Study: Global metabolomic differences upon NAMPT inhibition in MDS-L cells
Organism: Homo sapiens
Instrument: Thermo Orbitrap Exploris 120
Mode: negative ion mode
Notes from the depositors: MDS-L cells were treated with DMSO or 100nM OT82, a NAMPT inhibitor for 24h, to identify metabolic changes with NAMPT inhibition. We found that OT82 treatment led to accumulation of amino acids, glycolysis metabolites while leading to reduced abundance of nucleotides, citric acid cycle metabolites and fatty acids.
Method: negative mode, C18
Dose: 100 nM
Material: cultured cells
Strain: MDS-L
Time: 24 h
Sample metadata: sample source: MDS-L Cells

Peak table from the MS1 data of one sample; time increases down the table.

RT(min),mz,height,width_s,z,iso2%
3.40,536.406,4.6e4,6,-,-
3.40,239.060,4.2e4,5,-,-
3.40,116.952,3.7e4,12,-,-
3.40,296.268,3.2e4,3,-,-
3.40,625.560,2.6e4,2,-,-
3.41,313.115,2.6e4,3,-,-
3.41,116.943,5.2e4,2,-,-
3.41,367.270,4.7e4,15,-,-
3.41,146.962,4.0e4,20,-,-
3.41,579.357,3.8e4,15,-,-
3.41,417.211,3.2e4,5,-,-
3.41,119.024,2.5e4,5,-,-
3.41,156.945,3.2e5,1,-,-
3.41,137.024,4.3e4,3,-,-
3.41,116.963,3.3e4,9,-,-
3.41,459.327,3.3e4,4,-,-
3.41,285.134,3.1e4,8,-,-
3.41,116.905,2.7e4,6,-,-
3.41,117.020,2.6e4,6,-,-
3.42,115.004,5.8e4,3,-,-
3.42,243.160,4.0e4,2,-,-
3.42,75.009,3.6e4,8,-,-
3.42,207.106,3.6e4,3,-,-
3.42,116.035,2.7e4,2,-,-
3.42,162.866,3.8e4,5,-,-
3.42,84.009,3.5e4,7,-,-
3.42,445.239,3.1e4,3,-,-
3.42,211.988,3.1e4,8,-,-
3.42,585.360,2.7e4,4,-,-
3.42,793.580,2.6e4,6,-,-
3.43,185.046,3.7e4,3,-,-
3.43,171.030,3.4e4,5,-,-
3.43,96.009,3.0e4,4,-,-
3.43,222.121,3.0e4,9,-,-
3.44,99.926,3.4e5,6,-,-
3.44,269.103,3.5e4,7,-,-
3.44,738.508,3.3e4,6,-,-
3.44,731.437,3.0e4,6,-,-
3.44,594.219,2.6e4,2,-,-
3.44,469.284,2.5e4,2,-,-
3.44,199.851,3.4e4,3,-,-
3.44,117.020,3.3e4,3,-,-
3.44,351.221,2.9e4,7,-,-
3.45,201.906,2.5e5,48,-,-
3.45,124.002,9.1e4,1,-,-
3.45,517.393,5.6e4,8,-,-
3.45,171.832,5.0e4,6,-,-
3.45,348.203,4.9e4,2,-,-
3.45,136.893,4.9e4,2,-,-
3.45,373.297,4.2e4,4,-,-
3.45,271.082,4.0e4,8,-,-
3.45,299.045,3.7e4,1,-,-
3.45,116.947,3.5e4,11,-,-
3.45,760.512,3.3e4,18,-,-
3.45,175.887,3.0e4,7,-,-
3.45,181.018,3.0e4,4,-,-
3.45,677.449,2.9e4,7,-,-
3.45,407.266,2.8e4,4,-,-
3.45,202.970,2.8e4,14,-,-
3.45,450.297,2.5e4,2,-,-
3.46,163.912,4.0e4,9,-,-
3.46,199.170,2.5e4,8,-,-
3.46,611.329,3.3e4,6,-,-
3.46,344.175,2.6e4,3,-,-
3.46,185.045,3.4e4,7,-,-
3.46,236.817,2.7e4,2,-,-
3.47,116.905,3.8e4,6,-,-
3.47,331.140,3.8e4,7,-,-
3.47,137.987,3.5e4,9,-,-
3.47,116.953,3.1e4,2,-,-
3.47,253.217,2.9e4,9,-,-
3.47,134.047,2.9e4,2,-,-
3.47,257.176,2.8e4,3,-,-
3.47,295.264,3.8e5,3,1,-
3.47,68.996,2.6e5,5,-,-
3.47,788.545,2.9e4,1,-,-
3.47,155.071,2.9e4,2,-,-
3.48,625.560,6.1e4,2,1,-
3.48,221.082,5.7e4,3,-,-
3.48,513.355,4.0e4,6,-,-
3.48,122.976,4.0e4,1,-,-
3.48,207.106,3.3e4,2,-,-
3.48,249.153,2.8e4,2,-,-
3.48,299.114,2.9e4,5,-,-
3.48,411.094,2.6e4,3,-,-
3.49,241.996,4.6e4,9,-,-
3.49,395.293,3.4e4,12,-,-
3.49,257.067,3.1e4,7,-,-
3.49,114.936,1.2e5,4,-,-
3.49,157.872,3.4e4,5,-,-
3.50,99.926,2.9e5,2,-,-
3.50,180.034,1.1e5,14,-,-
3.50,369.301,7.3e4,3,-,-
3.50,445.239,4.3e4,5,-,-
3.50,590.339,4.0e4,2,-,-
3.50,258.845,3.3e4,5,-,-
3.50,837.486,3.2e4,5,-,-
3.50,745.502,2.9e4,5,-,-
3.50,171.048,2.5e4,2,-,-
3.50,679.547,4.9e4,12,-,-
